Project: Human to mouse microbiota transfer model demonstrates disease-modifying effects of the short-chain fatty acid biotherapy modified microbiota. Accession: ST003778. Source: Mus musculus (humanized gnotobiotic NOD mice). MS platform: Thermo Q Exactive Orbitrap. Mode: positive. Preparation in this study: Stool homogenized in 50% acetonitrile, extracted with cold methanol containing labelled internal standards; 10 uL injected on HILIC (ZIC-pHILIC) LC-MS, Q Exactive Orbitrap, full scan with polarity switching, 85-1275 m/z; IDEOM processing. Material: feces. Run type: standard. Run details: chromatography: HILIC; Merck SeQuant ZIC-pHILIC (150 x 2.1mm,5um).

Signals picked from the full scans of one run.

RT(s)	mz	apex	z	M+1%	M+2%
1048	202.9222	1.6e6	-	-	-
1056	162.9295	1.4e6	-	-	-
1070	96.9574	6.0e5	-	-	-
1105	310.0093	6.5e5	-	-	-
1123	262.8884	9.8e5	-	-	-
1126	142.9389	1.6e6	-	-	-
1126	218.9752	6.5e5	-	-	-
1127	106.0865	1.1e6	-	-	-
1138	164.9210	1.2e6	-	-	-
1147	239.1280	6.1e5	-	-	-
1164	164.0713	2.9e6	-	-	-
1164	182.0818	1.5e6	1	11	-
1196	89.0711	6.0e5	-	-	-
1199	268.8938	7.7e5	-	-	-
1211	202.9223	1.3e6	-	-	-
1218	89.0711	7.3e5	-	-	-
1226	89.0711	7.9e5	-	-	-
1235	89.0711	7.4e5	-	-	-
1238	96.9575	7.3e5	-	-	-
1239	250.0515	1.1e6	-	-	-
1241	104.1072	2.1e6	1	6	-
1243	89.0711	8.2e5	1	7	-
1248	131.1182	7.9e6	1	6	-
1248	114.0916	1.2e6	1	10	-
1248	89.0711	7.3e5	-	-	-
1256	89.0711	8.2e5	-	-	-
1258	162.9295	1.4e6	-	-	-
1283	137.9842	6.2e5	-	-	-
1286	146.1655	1.4e6	-	-	-
1292	89.0711	6.3e5	-	-	-
1296	139.0182	3.8e6	1	5	-
1296	166.0901	1.1e6	-	-	-
1297	123.0406	1.5e6	-	-	-
1318	189.1351	4.1e7	1	7	1
1537	212.0873	1.0e6	-	-	-
1568	97.9915	4.9e6	-	-	-
1571	130.9331	7.3e5	-	-	-
1604	96.9575	8.2e5	-	-	-
1619	250.0515	1.7e6	-	-	-
1623	104.0707	1.2e6	-	-	-
1625	234.0775	5.3e6	1	8	-
1626	317.1726	3.8e6	1	20	3
1626	104.0707	1.4e6	-	-	-
1626	333.1469	1.1e6	1	21	-
1626	140.9974	1.0e6	-	-	-
1626	208.9915	6.2e5	-	-	-
1627	183.0657	2.4e6	1	12	-
1627	196.9550	1.9e6	-	-	-
1627	277.1802	1.5e6	1	19	-
1627	312.2173	1.4e6	1	16	-
1627	203.1073	1.2e6	-	-	-
1628	165.0551	3.0e6	1	10	-
1628	161.0965	2.6e6	1	12	-
1628	221.1177	1.7e6	1	13	-
1628	294.2067	1.7e6	1	18	-
1628	123.0443	9.1e5	1	8	-
1628	296.2225	1.4e6	1	20	-
1628	274.9322	1.2e6	-	-	-
1628	212.0744	9.1e5	-	-	-
1629	102.0915	2.1e6	1	5	-
1630	269.9769	7.1e5	-	-	-
1630	103.0867	6.0e5	-	-	-
1631	212.0955	9.8e7	1	8	5
1632	171.1132	3.1e6	1	9	-
1632	313.9839	9.4e5	1	21	-
1634	349.7669	6.9e5	-	-	-
1635	276.1611	7.1e5	-	-	-
1637	150.0553	1.9e6	1	12	-
1639	194.1182	2.4e6	-	-	-
1639	194.0852	9.3e5	-	-	-
1640	131.1181	6.8e5	-	-	-
1641	119.0816	9.3e5	-	-	-
1642	349.2650	1.4e6	-	-	-
1642	430.8882	6.3e5	-	-	-
1642	130.1229	6.3e5	-	-	-
1642	199.1698	1.4e6	-	-	-
1642	238.1444	1.4e6	-	-	-
1642	447.9160	6.0e5	-	-	-
1643	253.1916	1.4e6	-	-	-
1643	212.1649	1.1e6	-	-	-
1643	116.1072	8.6e5	-	-	-
1643	223.1530	7.5e5	-	-	-
1644	177.0551	3.5e6	1	14	-
1644	275.1756	1.2e6	-	-	-
1644	462.3515	1.1e6	-	-	-
1644	272.2590	1.1e6	-	-	-
1644	197.1290	1.1e6	-	-	-
1644	295.2382	1.0e6	-	-	-
1644	249.1851	8.1e5	-	-	-
1644	194.1546	8.0e5	-	-	-
1644	379.2379	6.6e5	-	-	-
1644	216.1962	6.3e5	-	-	-
1644	235.1697	6.0e5	-	-	-
1645	239.1283	1.2e7	1	17	-
1645	149.0236	5.0e6	1	10	-
1645	144.1386	3.9e6	1	11	-
1645	343.1540	2.6e6	-	-	-
1645	343.2949	1.8e6	-	-	-
1645	340.1797	1.7e6	2	46	-
1645	192.1388	1.5e6	-	-	-
1645	393.3123	1.4e6	-	-	-
1645	149.1176	1.0e6	-	-	-
1645	453.4496	1.0e6	-	-	-
1645	453.2216	1.0e6	-	-	-
1645	271.2019	9.7e5	-	-	-
1645	340.8303	7.5e5	-	-	-
1645	253.1798	7.4e5	-	-	-
1645	292.1906	7.2e5	-	-	-
1645	327.0087	7.2e5	-	-	-
1646	276.1961	5.0e7	1	19	-
1646	223.0970	3.6e6	-	-	-
1646	238.1807	1.7e6	-	-	-
1646	155.1182	1.3e6	-	-	-
1646	356.2550	8.3e5	-	-	-
1646	129.1024	7.7e5	-	-	-
1646	173.1654	7.0e5	-	-	-
1646	337.1984	6.8e5	-	-	-
1646	244.2278	6.3e5	-	-	-
1647	163.0757	9.8e6	1	13	-
1647	256.1548	1.3e6	-	-	-
1647	304.2485	1.2e6	-	-	-
1647	365.2071	1.2e6	-	-	-
1647	143.0399	6.2e5	-	-	-
1647	201.1855	6.1e5	-	-	-
1648	453.3442	2.6e8	1	27	4
1648	227.1758	1.3e8	1	12	1
1648	470.3708	5.5e7	1	30	5
1648	341.2627	4.0e7	-	-	-
1648	680.5148	3.3e7	1	25	-
1648	696.5385	1.2e7	1	42	-
1648	158.1543	5.4e6	1	12	-
1648	497.3380	4.9e6	1	32	-
1648	228.1959	4.2e6	1	14	-
1648	278.2132	4.0e6	1	19	-
1648	279.1592	3.6e6	1	25	-
1648	383.2176	3.0e6	1	23	-
1648	360.1814	2.8e6	1	30	-
1648	475.3254	2.7e6	-	-	-
1648	340.2941	2.1e6	-	-	-
1648	220.1336	2.0e6	1	26	-
1648	277.2299	1.9e6	-	-	-
1648	702.4958	1.6e6	-	-	-
1648	207.1595	1.3e6	-	-	-
1648	234.1855	1.3e6	-	-	-
1648	462.8512	1.1e6	-	-	-
1648	166.0868	1.0e6	-	-	-
1648	313.1759	9.8e5	-	-	-
1648	182.1182	8.7e5	-	-	-
1648	113.3347	8.6e5	-	-	-
1648	224.1651	8.1e5	-	-	-
1648	290.1870	7.8e5	-	-	-
1648	222.1858	7.7e5	-	-	-
1648	105.0337	7.5e5	-	-	-
1648	202.2169	7.3e5	-	-	-
1648	270.2436	6.9e5	-	-	-
1649	400.2445	5.2e6	1	19	-
1649	227.6775	3.0e6	-	-	-
1649	172.1336	2.5e6	-	-	-
1649	114.0915	2.1e6	-	-	-
1649	209.1653	1.7e6	-	-	-
1649	340.3158	1.3e6	-	-	-
1649	331.7558	1.3e6	-	-	-
1649	234.1339	1.2e6	-	-	-
1649	150.1128	1.1e6	-	-	-
1649	362.2417	8.8e5	-	-	-
1649	100.1124	8.6e5	-	-	-
1649	329.0060	7.6e5	-	-	-
1649	156.1387	6.8e5	-	-	-
1650	172.1700	2.4e6	-	-	-
1650	340.3390	1.7e6	-	-	-
1650	340.1914	1.5e6	2	49	-
1650	85.0640	1.4e6	-	-	-
1650	254.1754	1.2e6	-	-	-
1650	243.2070	1.2e6	-	-	-
1650	227.1388	7.4e5	-	-	-
1650	156.1135	6.2e5	-	-	-
1651	341.7642	6.8e6	-	-	-
1651	227.1994	1.1e6	-	-	-
1651	208.1701	1.0e6	-	-	-
1651	249.2063	9.2e5	-	-	-
1651	453.2390	8.3e5	-	-	-
1651	370.2335	7.8e5	-	-	-
1651	247.1809	7.6e5	-	-	-
1651	142.1229	7.5e5	-	-	-
1651	187.1447	7.2e5	-	-	-
1651	252.1592	6.4e5	-	-	-
1651	214.1806	6.4e5	-	-	-
1651	226.1805	6.3e5	-	-	-
1652	353.2070	6.9e5	-	-	-
1652	214.2171	6.4e5	-	-	-
1653	340.2596	3.8e8	2	42	-
1653	351.2505	5.0e6	-	-	-
1653	222.1493	3.6e6	-	-	-
1653	217.1077	2.3e6	-	-	-
1653	215.1758	1.0e6	-	-	-
1653	171.1496	9.1e5	-	-	-
1653	310.2011	7.3e5	-	-	-
1653	156.1022	6.0e5	-	-	-
1653	200.2014	7.1e6	1	18	-
1653	405.1995	1.4e6	-	-	-
1653	338.3418	1.3e6	-	-	-
1653	186.1858	7.3e5	-	-	-
1654	228.2324	1.4e6	-	-	-
1654	342.2659	1.3e6	-	-	-
1654	348.2572	1.1e6	-	-	-
1654	248.1647	1.0e6	-	-	-
1654	163.1332	6.4e5	-	-	-
1656	453.8456	7.1e6	-	-	-
1656	351.7518	1.8e6	-	-	-
1656	123.0555	1.2e6	-	-	-
1656	195.1236	8.6e5	-	-	-
1657	679.5117	8.1e7	-	-	-
1657	166.0503	5.4e6	-	-	-
1657	701.4942	3.9e6	-	-	-
1657	316.1890	1.7e6	-	-	-
1657	169.0975	1.7e6	-	-	-
1657	453.4104	1.7e6	-	-	-
1657	476.3288	6.6e5	-	-	-
1658	225.1965	3.3e6	1	16	-
1658	698.5445	1.2e6	-	-	-
1659	340.3030	2.6e6	2	43	-
1659	340.2260	2.5e6	-	-	-
1659	682.5202	1.8e6	-	-	-
1659	453.2915	1.5e6	-	-	-
1659	340.1801	1.3e6	-	-	-
1659	236.0742	1.0e6	-	-	-
1659	343.3077	9.0e5	-	-	-
1659	210.1857	8.8e5	-	-	-
1660	340.3278	1.5e6	-	-	-
1660	453.4490	6.7e5	-	-	-
1660	180.0660	6.6e5	-	-	-
1664	331.2544	2.3e6	-	-	-
1664	340.2037	1.5e6	-	-	-
1664	180.1024	1.5e6	-	-	-
1664	340.8299	6.7e5	-	-	-
1664	340.0971	6.1e5	-	-	-
1665	253.0471	6.0e5	-	-	-
1671	198.0048	1.3e6	-	-	-
1671	340.7180	1.3e6	-	-	-
1671	227.1525	6.7e5	-	-	-
1675	340.3156	1.6e6	-	-	-
1676	453.4296	7.1e5	-	-	-
1677	218.1544	6.5e5	-	-	-
1679	343.3062	7.9e5	-	-	-
1680	340.3272	1.8e6	2	42	-
1680	152.0709	7.4e5	-	-	-
1680	453.4472	7.0e5	-	-	-
1683	234.9179	7.6e5	-	-	-
1686	168.9465	6.2e5	-	-	-
1688	340.3391	1.2e6	-	-	-
1690	276.7283	5.1e6	-	-	-
1701	144.9824	3.8e6	-	-	-
1702	112.0871	1.1e6	-	-	-
1703	340.7179	6.2e5	-	-	-
1707	146.9806	1.7e6	-	-	-
1710	119.0817	7.7e5	-	-	-
1712	340.1922	8.4e5	-	-	-
1726	119.0818	6.1e5	-	-	-
1756	151.0328	1.7e6	1	8	6
